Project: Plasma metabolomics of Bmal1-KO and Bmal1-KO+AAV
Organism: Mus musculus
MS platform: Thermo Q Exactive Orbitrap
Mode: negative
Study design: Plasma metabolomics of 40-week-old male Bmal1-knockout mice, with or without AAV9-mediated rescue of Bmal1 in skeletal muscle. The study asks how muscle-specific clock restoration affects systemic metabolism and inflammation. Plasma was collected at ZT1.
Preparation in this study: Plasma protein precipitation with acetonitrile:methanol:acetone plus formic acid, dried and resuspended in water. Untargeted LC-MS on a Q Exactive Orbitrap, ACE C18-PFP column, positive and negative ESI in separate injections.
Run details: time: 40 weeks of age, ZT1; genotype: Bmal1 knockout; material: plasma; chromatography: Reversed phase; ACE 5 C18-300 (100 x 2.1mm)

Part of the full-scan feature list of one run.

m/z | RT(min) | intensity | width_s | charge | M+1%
672.076 | 8.28 | 8.8e4 | 2 | - | -
700.106 | 8.28 | 8.2e4 | 2 | - | -
259.071 | 8.28 | 3.7e5 | 2 | 1 | 15
681.983 | 8.28 | 1.7e5 | 3 | 1 | 38
210.994 | 8.28 | 1.5e5 | 5 | - | -
101.060 | 8.28 | 1.4e5 | 2 | - | -
92.006 | 8.28 | 9.7e4 | 26 | - | -
228.960 | 8.28 | 9.7e4 | 4 | - | -
81.952 | 8.28 | 9.4e4 | 3 | - | -
188.093 | 8.28 | 8.0e4 | 2 | - | -
262.091 | 8.28 | 3.4e5 | 3 | 1 | 20
281.984 | 8.29 | 2.2e5 | 4 | - | -
243.991 | 8.29 | 1.3e5 | 2 | - | -
508.963 | 8.29 | 1.1e5 | 2 | - | -
449.993 | 8.29 | 1.1e5 | 3 | - | -
551.096 | 8.29 | 9.4e4 | 2 | - | -
290.161 | 8.29 | 7.7e4 | 1 | - | -
338.087 | 8.29 | 6.0e5 | 2 | 1 | 18
286.089 | 8.29 | 1.9e5 | 3 | - | -
325.981 | 8.29 | 1.2e5 | 4 | - | -
168.836 | 8.29 | 1.2e5 | 3 | - | -
359.193 | 8.29 | 7.9e4 | 2 | - | -
356.098 | 8.29 | 8.9e4 | 3 | - | -
283.069 | 8.30 | 2.2e5 | 3 | 1 | 24
296.979 | 8.30 | 2.3e5 | 2 | - | -
413.254 | 8.30 | 2.1e5 | 2 | 1 | 26
347.977 | 8.31 | 5.7e5 | 3 | 1 | 13
269.961 | 8.31 | 2.7e5 | 6 | 1 | 11
232.073 | 8.31 | 1.1e5 | 2 | 1 | 17
324.015 | 8.31 | 1.9e5 | 3 | 1 | 11
153.019 | 8.33 | 1.0e5 | 3 | - | -
224.002 | 8.33 | 8.7e4 | 5 | - | -
90.027 | 8.33 | 7.9e4 | 2 | - | -
197.082 | 8.34 | 8.2e4 | 5 | - | -
340.994 | 8.34 | 7.8e4 | 3 | 1 | 15
317.124 | 8.34 | 1.1e5 | 2 | 1 | 15
242.012 | 8.35 | 3.8e5 | 3 | 1 | 12
269.100 | 8.35 | 2.0e5 | 3 | 1 | 15
171.066 | 8.35 | 1.9e5 | 3 | 1 | 10
425.217 | 8.35 | 1.0e5 | 6 | 1 | 25
237.076 | 8.36 | 1.5e5 | 3 | 1 | 15
214.108 | 8.36 | 1.4e5 | 3 | 1 | 11
229.144 | 8.38 | 1.4e5 | 3 | 1 | 10
165.019 | 8.38 | 5.7e5 | 3 | 1 | 10
220.061 | 8.38 | 3.5e5 | 3 | 1 | 12
258.038 | 8.38 | 1.9e5 | 3 | 1 | 15
146.061 | 8.38 | 1.1e5 | 3 | - | -
222.026 | 8.38 | 7.8e4 | 3 | - | -
178.051 | 8.39 | 4.3e5 | 3 | - | -
102.956 | 8.39 | 2.6e5 | 6 | - | -
170.871 | 8.39 | 2.4e5 | 1 | - | -
180.899 | 8.39 | 2.1e5 | 1 | - | -
136.910 | 8.39 | 1.3e5 | 1 | - | -
152.978 | 8.39 | 8.6e4 | 24 | - | -
172.991 | 8.39 | 8.5e4 | 10 | - | -
128.959 | 8.39 | 8.0e4 | 23 | - | -
231.931 | 8.39 | 1.6e5 | 3 | 1 | 11
132.868 | 8.39 | 1.1e5 | 9 | - | -
134.865 | 8.39 | 1.0e5 | 9 | - | -
102.948 | 8.39 | 9.9e4 | 2 | - | -
258.915 | 8.39 | 9.5e4 | 2 | - | -
207.931 | 8.39 | 8.5e4 | 10 | - | -
203.082 | 8.39 | 8.5e4 | 2 | - | -
206.101 | 8.39 | 8.5e4 | 2 | - | -
295.130 | 8.40 | 1.6e5 | 3 | 1 | 15
104.954 | 8.40 | 7.8e4 | 7 | - | -
232.117 | 8.42 | 1.4e5 | 3 | 1 | 19
379.212 | 8.42 | 1.1e5 | 3 | 1 | 28
186.113 | 8.43 | 6.1e5 | 2 | 1 | 9
302.055 | 8.43 | 1.5e5 | 2 | 1 | 10
376.059 | 8.43 | 7.7e4 | 3 | 1 | 18
367.184 | 8.44 | 5.1e5 | 2 | 1 | 17
345.202 | 8.44 | 2.4e5 | 2 | 1 | 18
284.111 | 8.44 | 1.7e5 | 3 | 1 | 15
257.075 | 8.44 | 1.5e5 | 2 | 1 | 10
308.072 | 8.44 | 4.5e5 | 2 | 1 | 12
230.056 | 8.44 | 2.5e5 | 2 | 1 | 11
74.023 | 8.45 | 1.4e5 | 1 | - | -
145.087 | 8.45 | 2.1e5 | 24 | - | -
387.153 | 8.46 | 3.3e5 | 2 | 1 | 21
365.171 | 8.46 | 1.9e5 | 2 | 1 | 21
304.080 | 8.47 | 2.2e5 | 3 | 1 | 18
311.077 | 8.47 | 8.6e4 | 5 | - | -
328.041 | 8.48 | 5.4e5 | 3 | 1 | 13
250.025 | 8.48 | 3.7e5 | 3 | 1 | 11
322.024 | 8.48 | 2.2e5 | 3 | 1 | 15
228.043 | 8.48 | 1.4e5 | 2 | 1 | 11
475.109 | 8.48 | 1.3e5 | 2 | 1 | 24
396.028 | 8.48 | 9.5e4 | 3 | - | -
306.046 | 8.48 | 8.8e4 | 3 | 1 | 24
277.044 | 8.48 | 1.8e5 | 3 | 1 | 13
250.071 | 8.48 | 1.2e5 | 3 | 1 | 17
419.125 | 8.48 | 1.1e5 | 2 | 1 | 26
276.027 | 8.48 | 9.4e4 | 3 | 1 | 16
371.134 | 8.48 | 1.2e5 | 3 | 1 | 23
272.057 | 8.49 | 2.4e5 | 3 | 1 | 11
126.092 | 8.49 | 1.6e5 | 2 | 1 | 8
332.125 | 8.49 | 1.6e5 | 3 | 1 | 21
187.097 | 8.49 | 1.2e5 | 17 | - | -
556.290 | 8.49 | 8.2e4 | 2 | 1 | 31
477.210 | 8.50 | 7.8e4 | 3 | 1 | 35
184.098 | 8.51 | 1.9e5 | 3 | 1 | 12
116.050 | 8.52 | 2.1e5 | 3 | - | -
144.045 | 8.52 | 1.9e5 | 4 | - | -
399.193 | 8.52 | 8.1e4 | 3 | 1 | 22
284.017 | 8.52 | 7.8e4 | 3 | 1 | 14
269.012 | 8.52 | 3.6e5 | 3 | 1 | 8
172.040 | 8.52 | 2.0e5 | 3 | 1 | 12
151.040 | 8.52 | 1.5e5 | 3 | 1 | 8
370.068 | 8.53 | 1.9e5 | 3 | 1 | 15
348.086 | 8.54 | 4.9e5 | 3 | 1 | 15
202.108 | 8.54 | 2.8e5 | 3 | 1 | 10
168.989 | 8.54 | 9.1e4 | 5 | - | -
293.015 | 8.54 | 5.5e5 | 3 | 1 | 12
242.139 | 8.54 | 2.8e5 | 2 | 1 | 13
289.038 | 8.55 | 1.6e5 | 3 | 1 | 14
181.050 | 8.55 | 1.6e5 | 3 | 1 | 10
163.040 | 8.56 | 3.2e5 | 11 | 1 | 11
427.233 | 8.56 | 1.5e5 | 3 | 1 | 27
487.305 | 8.57 | 8.5e4 | 3 | 1 | 30
171.066 | 8.57 | 2.7e5 | 3 | 1 | 8
377.196 | 8.58 | 9.0e4 | 3 | 1 | 22
277.082 | 8.58 | 1.3e5 | 2 | 1 | 14
240.085 | 8.58 | 1.2e5 | 3 | 1 | 14
170.082 | 8.59 | 7.9e4 | 3 | - | -
272.057 | 8.60 | 9.4e4 | 3 | 1 | 12
221.045 | 8.60 | 7.9e4 | 3 | 1 | 11
153.019 | 8.61 | 1.4e5 | 3 | 1 | 8
287.023 | 8.61 | 3.0e5 | 3 | 1 | 11
186.077 | 8.62 | 1.9e5 | 7 | 1 | 10
185.082 | 8.62 | 1.7e5 | 5 | 1 | 10
217.108 | 8.62 | 1.0e5 | 4 | 1 | 11
425.218 | 8.62 | 3.3e5 | 4 | 1 | 25
202.108 | 8.63 | 5.9e5 | 2 | 1 | 9
132.049 | 8.63 | 2.4e5 | 3 | 1 | 6
281.107 | 8.63 | 1.8e5 | 3 | - | -
164.072 | 8.63 | 9.9e4 | 3 | 1 | 11
261.091 | 8.63 | 8.6e4 | 2 | 1 | 12
157.012 | 8.63 | 3.2e5 | 13 | - | -
248.960 | 8.63 | 2.3e5 | 12 | - | -
203.082 | 8.64 | 1.1e5 | 3 | 1 | 11
176.071 | 8.64 | 8.7e4 | 3 | 1 | 12
180.973 | 8.66 | 3.5e5 | 23 | - | -
242.943 | 8.66 | 1.5e5 | 14 | - | -
283.118 | 8.67 | 1.2e5 | 2 | 1 | 20
316.947 | 8.67 | 1.1e5 | 11 | - | -
329.124 | 8.67 | 4.2e5 | 2 | 1 | 16
351.053 | 8.68 | 1.6e5 | 2 | 1 | 18
299.020 | 8.69 | 1.2e5 | 1 | - | -
169.050 | 8.69 | 3.7e5 | 2 | - | -
240.085 | 8.69 | 2.2e5 | 3 | - | -
165.055 | 8.69 | 2.1e5 | 2 | - | -
271.984 | 8.69 | 1.7e5 | 1 | - | -
219.124 | 8.69 | 1.3e5 | 2 | - | -
146.025 | 8.70 | 1.1e5 | 6 | - | -
92.006 | 8.70 | 9.9e4 | 8 | - | -
322.051 | 8.70 | 3.2e5 | 4 | 1 | 10
382.094 | 8.70 | 8.2e4 | 1 | - | -
290.040 | 8.70 | 1.0e5 | 4 | - | -
395.207 | 8.70 | 7.8e4 | 2 | - | -
464.990 | 8.70 | 7.6e4 | 3 | - | -
652.073 | 8.71 | 1.0e5 | 2 | - | -
509.136 | 8.71 | 8.2e4 | 1 | - | -
114.019 | 8.71 | 5.3e5 | 2 | - | -
316.965 | 8.71 | 2.2e5 | 4 | - | -
412.975 | 8.71 | 1.3e5 | 3 | - | -
392.047 | 8.71 | 9.3e4 | 2 | - | -
487.153 | 8.71 | 4.8e5 | 2 | 1 | 21
186.738 | 8.71 | 1.7e5 | 2 | - | -
71.013 | 8.71 | 1.5e5 | 2 | - | -
300.987 | 8.71 | 8.5e4 | 3 | - | -
375.020 | 8.71 | 5.5e5 | 2 | 1 | 20
266.963 | 8.71 | 3.8e5 | 2 | - | -
464.060 | 8.71 | 1.8e5 | 3 | - | -
316.034 | 8.71 | 1.4e5 | 2 | - | -
90.027 | 8.71 | 1.1e5 | 16 | - | -
606.999 | 8.71 | 8.1e4 | 2 | - | -
471.096 | 8.72 | 2.2e5 | 2 | 1 | 15
493.078 | 8.72 | 4.2e5 | 2 | 1 | 21
87.008 | 8.72 | 3.5e5 | 115 | - | -
187.272 | 8.72 | 2.0e5 | 3 | - | -
427.233 | 8.73 | 6.7e5 | 2 | 1 | 22
567.171 | 8.73 | 2.7e5 | 2 | 1 | 25
113.024 | 8.73 | 2.3e5 | 3 | - | -
538.154 | 8.73 | 2.1e5 | 2 | 1 | 27
175.025 | 8.73 | 2.2e5 | 3 | - | -
75.008 | 8.73 | 1.6e5 | 171 | - | -
244.965 | 8.73 | 1.6e5 | 5 | - | -
569.240 | 8.73 | 1.0e5 | 2 | 1 | 36
589.152 | 8.73 | 7.7e4 | 2 | - | -
182.028 | 8.74 | 2.7e5 | 2 | - | -
419.056 | 8.74 | 1.3e5 | 3 | - | -
413.039 | 8.74 | 8.7e4 | 2 | - | -
322.981 | 8.74 | 4.1e5 | 2 | 1 | 12
226.017 | 8.74 | 2.4e5 | 2 | - | -
271.984 | 8.74 | 1.6e5 | 3 | - | -
361.036 | 8.75 | 3.4e5 | 2 | 1 | 19
299.020 | 8.75 | 1.2e5 | 3 | - | -
195.063 | 8.76 | 2.9e5 | 3 | 1 | 10
287.014 | 8.76 | 1.5e5 | 2 | - | -
